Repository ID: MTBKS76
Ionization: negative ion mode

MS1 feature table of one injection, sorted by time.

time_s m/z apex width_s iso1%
1870 698.218 1.9e3 10 -
1870 533.033 1.8e3 31 -
1870 658.044 1.8e3 378 -
1870 511.051 1.7e3 21 -
1873 1178.528 1.0e4 10 59
1873 1100.511 3.8e3 10 59
1873 1286.509 3.4e3 10 -
1873 1284.506 2.9e3 10 83
1873 1064.534 2.0e3 10 -
1873 500.628 1.6e3 28 -
1875 901.341 5.9e3 20 46
1875 953.334 2.4e3 12 46
1875 1170.561 2.0e3 10 72
1875 861.322 1.7e3 23 -
1877 907.328 8.1e3 20 42
1877 1059.313 4.5e3 15 56
1877 717.284 3.3e3 10 65
1877 419.672 2.5e3 20 39
1877 677.285 2.1e3 10 -
1877 707.147 1.9e3 12 -
1877 567.210 1.6e3 15 -
1877 1188.450 1.5e3 10 -
1880 983.385 1.6e3 13 -
1880 661.142 1.5e3 15 -
1883 394.109 9.3e3 413 -
1883 1124.557 5.7e3 13 46
1883 625.216 4.7e3 20 33
1883 579.210 2.3e3 15 -
1885 1001.263 4.7e3 36 -
1888 543.246 1.8e3 18 -
1890 960.488 1.5e3 10 -
1893 1150.536 6.2e3 13 56
1895 1284.595 8.3e3 12 53
1898 585.176 2.2e3 17 -
1898 607.158 1.7e3 15 -
1900 617.187 1.1e4 17 28
1900 571.182 8.2e3 20 32
1900 710.269 6.2e3 17 31
1900 274.600 4.9e3 17 -
1900 387.167 3.6e3 15 -
1900 417.177 3.3e3 20 -
1900 769.170 3.1e3 17 33
1900 791.153 2.8e3 17 -
1900 685.175 2.7e3 12 -
1900 183.068 2.0e3 15 -
1900 793.149 1.6e3 15 -
1903 661.180 1.1e4 15 27
1903 1124.519 4.9e3 12 47
1903 662.168 3.2e3 20 -
1903 373.188 1.5e3 25 -
1903 583.109 1.5e3 17 -
1905 853.319 7.6e3 17 48
1905 899.325 2.5e3 15 36
1907 415.198 6.9e3 18 16
1907 867.331 1.9e3 11 -
1907 1100.692 1.7e3 91 -
1910 683.186 3.2e3 13 -
1913 459.131 5.3e3 16 28
1913 525.104 2.9e3 16 -
1916 571.109 3.1e3 16 19
1916 723.092 1.8e3 16 -
1918 431.157 1.7e3 16 -
1918 505.136 1.7e3 25 24
1921 861.402 1.9e3 10 -
1921 524.883 1.6e3 280 -
1923 1150.536 8.5e3 12 52
1923 949.470 4.3e3 12 40
1926 1094.545 1.3e4 12 54
1926 1328.622 5.8e3 12 74
1926 633.182 4.7e3 20 36
1926 683.222 4.0e3 12 38
1926 739.160 4.0e3 20 41
1926 1213.597 2.7e3 12 87
1926 555.165 2.3e3 20 -
1926 339.124 2.3e3 20 -
1926 868.302 1.6e3 15 -
1926 719.197 1.5e3 113 -
1928 493.149 8.9e3 20 23
1928 947.252 3.5e3 12 54
1928 561.138 2.4e3 20 -
1928 602.096 2.0e3 20 -
1928 1162.536 1.8e3 20 -
1928 679.264 1.5e3 17 -
1930 806.285 6.4e3 17 40
1930 251.590 6.2e3 17 19
1930 457.173 5.8e3 17 22
1930 293.088 5.7e3 17 -
1930 639.154 5.5e3 17 27
1930 745.132 5.2e3 20 30
1930 633.137 3.5e3 14 19
1930 167.727 2.6e3 14 -
1930 537.100 2.1e3 15 -
1930 681.136 2.0e3 17 -
1930 547.205 1.9e3 14 -
1930 539.097 1.8e3 22 -
1933 581.283 1.7e3 17 -
1935 1182.565 6.0e3 13 57
1935 1110.543 4.2e3 14 52
1935 1002.267 2.3e3 46 40
1941 373.142 3.3e3 21 -
1941 500.127 3.3e3 18 55
1941 709.276 2.9e3 18 -
1944 698.260 1.9e3 18 -
1946 1156.500 5.2e3 9 54
1948 1188.515 9.4e3 13 54
1951 1204.456 4.0e3 17 62
1951 1006.531 3.0e3 15 40
1951 685.238 2.7e3 15 34
1951 1062.428 1.8e3 15 -
1951 662.170 1.6e3 18 82
1953 481.253 6.6e3 17 47
1953 1098.478 6.3e3 17 41
1953 853.320 6.1e3 15 44
1953 320.839 3.8e3 15 41
1953 1020.464 3.5e3 15 52
1953 996.424 3.3e3 15 59
1953 1092.464 3.3e3 15 47
1953 1265.613 3.0e3 15 55
1953 1004.514 1.6e3 10 -
1956 837.326 5.2e3 15 44
1956 1074.520 4.9e3 12 -
1958 573.125 1.9e3 15 -
1961 661.406 2.2e3 405 -
1963 1096.562 1.4e4 13 54
1963 1094.545 1.7e3 15 -
1966 691.265 1.1e4 17 39
1966 1017.461 1.8e3 13 -
1969 1326.517 1.2e4 12 67
1969 1142.522 8.6e3 12 56
1969 576.277 5.8e3 12 52
1969 384.190 2.2e3 10 47
1969 1320.664 2.0e3 56 -
1969 475.220 1.6e3 18 -
1971 611.164 9.3e3 15 39
1971 160.957 6.3e3 143 -
1971 679.152 5.8e3 18 30
1971 785.129 5.2e3 15 28
1971 1288.528 4.9e3 12 47
1971 1106.544 3.4e3 12 50
1971 1188.471 3.4e3 12 -
1971 1196.533 2.7e3 12 -
1971 1210.509 2.5e3 12 -
1971 1001.263 2.5e3 18 48
1971 633.146 2.5e3 18 -
1971 1282.509 2.4e3 12 -
1971 1186.470 2.4e3 12 -
1971 601.135 2.3e3 15 41
1971 1214.686 2.1e3 210 -
1971 282.580 1.6e3 12 -
1973 1298.613 2.6e3 7 -
1976 685.274 2.0e3 10 -
1978 548.216 9.7e3 21 28
1978 622.253 2.1e3 15 -
1978 616.204 1.8e3 18 -
1978 661.180 1.7e3 23 -
1984 869.351 1.3e4 21 50
1984 481.177 2.7e3 16 -
1984 965.301 2.3e3 14 39
1984 994.530 1.6e3 11 -
1984 937.338 1.5e3 19 -
1986 636.270 3.8e3 16 -
1989 1154.569 7.2e3 13 59
1989 487.126 4.6e3 16 -
1989 524.206 4.3e3 24 27
1989 709.276 3.9e3 26 31
1989 533.190 3.7e3 16 -
1989 1211.579 3.4e3 13 49
1989 413.183 3.2e3 21 -
1992 839.341 1.0e4 13 44
1992 761.269 7.6e3 19 41
1992 855.336 4.3e3 19 45
1992 536.206 3.9e3 19 34
1992 913.253 3.7e3 19 39
1992 729.260 3.1e3 16 -
1992 346.642 2.4e3 13 -
1992 715.264 2.0e3 16 -
1992 907.328 1.7e3 10 -
1992 324.055 1.7e3 24 -
1992 783.251 1.6e3 16 -
1994 1389.626 1.0e4 13 61
1994 1343.622 3.6e3 15 54
1997 717.311 5.4e3 13 79
1997 917.241 2.7e3 15 39
2000 497.180 1.5e3 19 -
2002 571.182 1.7e3 19 -
2005 1156.500 7.9e3 12 60
2005 1340.497 7.6e3 10 64
2005 583.768 2.6e3 12 -
2005 1202.450 2.6e3 10 -
2005 1319.658 2.3e3 231 -
2005 1344.497 2.1e3 17 -
2005 617.188 2.0e3 15 -
2005 534.236 1.9e3 17 -
2005 395.112 1.9e3 401 -
2007 160.957 6.2e3 24 -
2007 517.136 4.6e3 14 -
2007 1120.521 4.4e3 14 56
2007 1256.502 3.4e3 10 -
2007 1213.682 2.9e3 235 -
2009 737.326 2.3e3 24 -
2011 1321.659 2.0e3 240 -
2014 740.313 8.4e3 13 55
2014 266.965 4.0e3 405 -
2014 1088.534 3.4e3 11 44
2014 479.121 2.3e3 23 -
2014 276.921 2.2e3 409 -
2014 607.205 2.0e3 16 -
2016 1169.445 5.9e3 18 50
2016 433.115 3.9e3 21 -
2016 661.179 3.0e3 16 -
2018 985.447 8.6e3 11 53
2018 474.736 7.9e3 11 40
2018 1389.625 6.7e3 14 64
2018 1169.441 5.3e3 19 56
2018 1085.446 3.7e3 11 54
2018 1191.424 3.4e3 11 54
2018 316.494 3.4e3 11 -
2018 1079.428 3.2e3 11 41
2018 1007.428 2.2e3 9 -
2018 569.077 2.0e3 403 -
2018 1029.396 1.6e3 16 65
2021 935.491 7.7e3 12 52
2021 537.103 6.6e3 19 29
2021 264.968 6.2e3 411 -
2021 438.933 3.7e3 405 -
2021 739.286 2.8e3 17 -
2021 561.127 2.1e3 14 -
2021 985.265 1.5e3 9 86
2023 353.088 6.0e3 19 16
2023 385.151 4.8e3 14 -
2023 583.109 2.8e3 54 -
2025 406.062 1.6e3 401 -
2025 507.283 1.5e3 14 -
2031 867.299 2.1e3 48 -
2031 921.361 1.5e3 7 -
2036 851.360 7.8e3 16 37
2039 548.215 1.1e4 18 31
2039 779.318 5.5e3 16 45
2039 616.203 3.8e3 16 -
2041 594.221 5.4e3 16 32
2041 731.279 3.5e3 13 -
2041 1455.597 2.4e3 17 -
2041 768.185 2.1e3 16 -
2041 881.369 1.8e3 16 -
2041 607.299 1.7e3 20 -
2044 162.954 5.0e3 293 -
2044 716.302 3.8e3 12 67
2044 1051.295 2.9e3 323 -
2044 807.331 2.5e3 17 -
2044 931.254 2.2e3 10 -
2044 581.142 2.0e3 17 63
2044 1136.668 2.0e3 161 -
2044 707.258 1.5e3 17 -
2044 534.235 1.5e3 12 -
2046 422.925 2.0e3 292 -
2046 798.320 1.8e3 10 -
2048 1209.558 4.7e3 12 61
2048 737.326 2.9e3 23 -
2048 497.181 1.7e3 14 -
2048 1011.306 1.5e3 83 -
2051 883.384 2.7e3 19 -
2051 767.316 2.3e3 14 64
2051 278.918 2.2e3 405 -
2051 1035.505 2.1e3 10 -
2053 944.489 6.8e3 15 48
2053 718.317 6.0e3 12 55
2053 1459.625 4.5e3 20 51
2053 1342.633 1.9e3 12 -
2053 820.305 1.9e3 22 -
2053 821.304 1.8e3 14 -
2056 1375.642 4.0e3 19 59
2058 1090.548 6.8e3 13 44
2058 222.956 3.8e3 364 -
2058 1100.690 1.8e3 85 -
2058 1380.596 1.5e3 25 -
2061 675.270 1.5e3 20 -
2066 484.079 3.3e3 405 -
2066 417.094 2.4e3 285 -
2066 463.915 1.6e3 18 -
2069 219.966 3.1e3 349 -
2069 705.335 1.9e3 10 -
2072 1180.578 1.1e4 13 60
2072 570.070 5.0e3 405 -
2072 901.396 2.9e3 13 -
2072 839.208 2.9e3 20 -
2072 869.349 1.8e3 13 -
2072 723.290 1.8e3 18 -
2072 867.330 1.6e3 12 -
2074 1344.606 7.9e3 12 -
2074 667.226 6.9e3 18 31
2074 835.360 3.8e3 497 -
2074 581.142 3.3e3 15 69
2074 866.304 1.9e3 149 -
2074 497.168 1.8e3 18 -
2074 591.059 1.6e3 398 -
2074 437.666 1.5e3 32 -
2076 1343.617 1.4e4 47 71
2076 719.324 4.3e3 14 54
2076 853.316 3.8e3 17 -
2076 804.291 3.4e3 9 84
2076 751.304 3.2e3 12 51
2076 694.306 2.4e3 12 -
2076 1348.645 1.6e3 31 -
2079 1379.586 5.5e3 9 -
2079 929.369 4.3e3 14 89
2079 1381.602 4.0e3 26 58
2079 837.325 1.8e3 14 -
2081 160.957 6.9e3 93 -
2081 290.944 2.0e3 401 -
2083 1213.589 1.2e4 21 50
2083 1259.595 5.7e3 21 50
2083 1257.579 5.4e3 11 58
2083 1041.646 2.7e3 222 -
2085 931.381 1.6e3 18 -
2088 583.108 1.4e4 18 28
2088 257.561 7.5e3 18 22
2088 551.098 4.9e3 18 25
2088 699.346 3.5e3 16 -
2088 171.708 3.1e3 16 -
2088 605.091 2.6e3 19 -
2088 478.062 2.4e3 403 -
2088 577.043 1.8e3 16 -
2090 537.103 1.1e4 18 27
2090 735.091 9.1e3 16 39
2090 930.878 4.8e3 18 -
2090 757.073 3.5e3 16 29
2090 864.233 2.9e3 16 49
2090 573.079 2.2e3 9 -
2090 645.079 1.8e3 11 -
2090 853.375 1.8e3 19 -
2090 949.302 1.7e3 11 -
2090 1092.530 1.5e3 26 -
2092 600.100 1.8e3 229 -
2094 737.326 2.7e3 16 -
2094 695.316 1.9e3 37 -
2094 668.255 1.7e3 407 -
2094 805.301 1.6e3 14 -
2097 718.820 8.7e3 17 -
2099 1220.541 3.7e3 10 58
2102 661.311 1.2e4 14 34
2105 615.304 3.5e3 14 35
2105 350.918 2.8e3 403 -
2105 729.298 1.9e3 14 -
2108 1389.625 4.4e3 14 75
2108 717.310 3.2e3 11 51
2108 1343.621 2.6e3 17 84
2108 622.082 1.7e3 83 -
2111 839.209 2.2e3 20 50
2113 440.930 4.6e3 409 -
2113 539.215 4.1e3 11 29
2113 1162.534 2.5e3 11 -
2113 641.175 2.3e3 17 -
2113 595.169 2.1e3 17 -
2116 548.215 2.5e3 19 30
2119 671.294 3.3e3 11 -
2122 530.899 2.4e3 270 -
2124 933.474 6.2e3 14 47
2124 895.383 2.2e3 21 63
2129 723.291 1.5e3 15 -
2132 1108.560 3.2e3 10 49
2134 1035.470 1.1e4 13 53
2134 1057.452 2.1e3 10 -
2137 1093.512 2.5e3 13 57
2140 921.273 1.6e3 10 -
2142 741.358 2.8e3 18 34
2142 695.279 2.1e3 15 -
2142 899.360 1.9e3 15 52
2145 1095.528 5.2e3 22 48
2149 783.239 1.8e3 15 -
2152 1134.540 5.0e3 13 55
2155 661.310 4.1e3 13 35
2155 533.204 2.8e3 17 -
2157 699.347 9.2e3 17 31
2160 1049.296 3.6e3 377 -
2160 1362.860 2.3e3 12 266
2160 1106.546 1.8e3 10 -
2164 411.203 1.9e3 23 -
2167 455.193 2.5e3 18 -
2167 523.181 1.5e3 23 -
2170 1079.535 8.7e3 16 61
2170 1193.528 4.5e3 11 55
2170 1115.512 2.4e3 13 -
2170 1166.574 1.8e3 11 -
2170 681.337 1.5e3 11 -
2172 693.280 5.4e3 21 34
2172 1257.585 4.2e3 13 58
2172 635.258 3.5e3 16 -
2172 1095.530 2.8e3 18 -
2172 1180.548 2.0e3 11 -
2175 677.286 1.2e4 16 35
2175 462.912 8.4e3 405 -
2175 1097.546 5.0e3 18 60
2175 675.270 3.9e3 23 36
2175 1123.526 1.8e3 11 60
2175 1088.534 1.5e3 13 -
2178 732.316 1.0e4 10 59
2178 759.309 3.7e3 15 31
2178 1373.632 3.5e3 10 56
2178 766.311 2.0e3 10 -
2180 659.287 5.7e3 13 52
